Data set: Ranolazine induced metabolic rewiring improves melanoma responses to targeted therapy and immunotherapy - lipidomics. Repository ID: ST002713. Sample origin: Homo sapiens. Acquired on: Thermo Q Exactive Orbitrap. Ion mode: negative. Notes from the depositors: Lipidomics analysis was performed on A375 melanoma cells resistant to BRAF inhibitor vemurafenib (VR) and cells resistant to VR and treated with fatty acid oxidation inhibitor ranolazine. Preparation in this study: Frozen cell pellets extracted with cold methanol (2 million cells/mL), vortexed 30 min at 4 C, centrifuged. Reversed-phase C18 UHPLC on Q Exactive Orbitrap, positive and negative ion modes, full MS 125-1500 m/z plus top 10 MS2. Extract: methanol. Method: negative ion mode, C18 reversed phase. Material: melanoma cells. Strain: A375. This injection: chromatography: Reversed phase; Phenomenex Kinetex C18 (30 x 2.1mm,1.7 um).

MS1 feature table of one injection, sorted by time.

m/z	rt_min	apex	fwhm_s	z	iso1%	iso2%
180.1022	0.69	9.4e3	10	-	-	-
218.9987	0.69	8.1e3	4	-	-	-
198.9049	0.69	1.3e4	11	-	-	-
148.0758	0.69	1.2e4	12	-	-	-
285.1348	0.69	1.2e4	12	-	-	-
283.1554	0.69	1.1e4	12	-	-	-
144.0556	0.69	1.0e4	14	-	-	-
236.1041	0.69	9.6e3	9	-	-	-
221.0666	0.69	8.4e3	2	-	-	-
333.1560	0.69	6.8e3	6	-	-	-
180.0771	0.70	1.5e4	20	-	-	-
137.0709	0.71	6.7e4	44	-	-	-
143.0451	0.71	6.1e4	13	-	-	-
380.9349	0.71	1.5e4	7	-	-	-
246.9811	0.71	1.4e4	16	-	-	-
593.1220	0.71	1.2e4	3	-	-	-
239.1400	0.71	1.2e4	10	-	-	-
263.1514	0.71	1.1e4	7	-	-	-
175.0869	0.71	1.1e4	11	-	-	-
218.0931	0.71	9.7e3	4	-	-	-
305.1615	0.71	9.1e3	6	-	-	-
239.0921	0.71	7.8e3	4	-	-	-
153.0547	0.71	1.1e4	13	-	-	-
331.1402	0.71	1.1e4	8	-	-	-
209.0928	0.71	1.0e4	12	-	-	-
342.2293	0.71	7.6e3	3	-	-	-
417.1097	0.72	3.0e4	4	-	-	-
416.2645	0.72	1.6e4	6	-	-	-
154.0499	0.72	1.2e4	16	-	-	-
299.0265	0.72	9.2e3	8	-	-	-
209.1290	0.72	2.4e4	32	-	-	-
416.9191	0.72	2.3e4	5	-	-	-
202.0980	0.72	2.1e4	12	-	-	-
162.0663	0.72	1.9e4	24	-	-	-
147.0553	0.72	1.5e4	36	-	-	-
231.1243	0.72	1.3e4	30	-	-	-
219.1245	0.72	1.3e4	9	-	-	-
174.9461	0.72	1.1e4	23	-	-	-
179.0930	0.72	1.1e4	15	-	-	-
278.8583	0.72	1.1e4	4	-	-	-
233.1040	0.72	9.4e3	4	-	-	-
143.0813	0.72	8.7e3	4	-	-	-
346.0562	0.73	3.4e4	42	-	-	-
205.1088	0.73	1.9e4	21	-	-	-
196.1085	0.73	1.6e4	15	-	-	-
212.1289	0.73	1.3e4	14	-	-	-
140.0818	0.73	1.2e4	27	-	-	-
177.0773	0.73	1.2e4	5	-	-	-
193.1087	0.73	1.1e4	7	-	-	-
187.0092	0.73	1.1e4	61	-	-	-
174.9537	0.73	9.3e3	3	-	-	-
188.1286	0.74	1.1e4	5	-	-	-
157.1257	0.74	1.0e4	10	-	-	-
127.0137	0.74	8.6e3	3	-	-	-
199.1745	0.74	7.9e3	1	-	-	-
144.0655	0.74	2.5e4	41	-	-	-
138.0550	0.74	2.2e4	41	-	-	-
172.0970	0.74	2.0e4	26	-	-	-
417.2174	0.74	1.9e4	13	-	-	-
455.0653	0.74	1.8e4	14	-	-	-
137.0345	0.74	1.3e4	30	-	-	-
361.2423	0.74	1.2e4	30	-	-	-
331.1760	0.74	1.1e4	5	-	-	-
390.2941	0.75	2.8e4	30	-	-	-
204.9035	0.75	1.9e4	32	-	-	-
191.0931	0.75	1.5e4	21	-	-	-
316.2126	0.75	1.3e4	7	-	-	-
238.9101	0.75	1.1e4	9	-	-	-
289.1662	0.75	1.1e4	9	-	-	-
127.0752	0.75	9.8e3	3	-	-	-
174.1127	0.75	8.9e3	5	-	-	-
160.9729	0.76	1.3e4	14	-	-	-
252.0956	0.76	1.3e4	8	-	-	-
311.2229	0.76	1.2e4	15	-	-	-
133.0130	0.76	1.1e4	15	-	-	-
154.0976	0.76	1.1e4	33	-	-	-
167.0817	0.76	4.0e4	38	-	-	-
163.0867	0.76	3.5e4	34	-	-	-
155.0815	0.76	2.4e4	36	-	-	-
194.0928	0.76	2.0e4	7	-	-	-
221.1292	0.76	1.6e4	28	-	-	-
261.1352	0.76	1.5e4	10	-	-	-
147.0188	0.76	1.3e4	10	-	-	-
171.1130	0.76	1.2e4	4	-	-	-
168.0770	0.76	1.2e4	15	-	-	-
209.1179	0.76	1.2e4	89	-	-	-
149.0809	0.76	1.2e4	2	-	-	-
138.0661	0.76	1.1e4	7	-	-	-
207.1236	0.76	1.1e4	3	-	-	-
202.1078	0.76	1.0e4	2	-	-	-
213.1241	0.76	1.0e4	15	-	-	-
232.0614	0.76	9.7e3	18	-	-	-
247.1195	0.76	9.4e3	4	-	-	-
129.0545	0.77	1.0e5	27	-	-	-
150.0662	0.77	7.5e4	6	-	-	-
178.0978	0.77	7.4e4	30	-	-	-
127.0865	0.77	4.5e4	41	-	-	-
400.1414	0.77	4.5e4	13	-	-	-
191.1281	0.77	3.7e4	2	-	-	-
405.1465	0.77	3.6e4	13	-	-	-
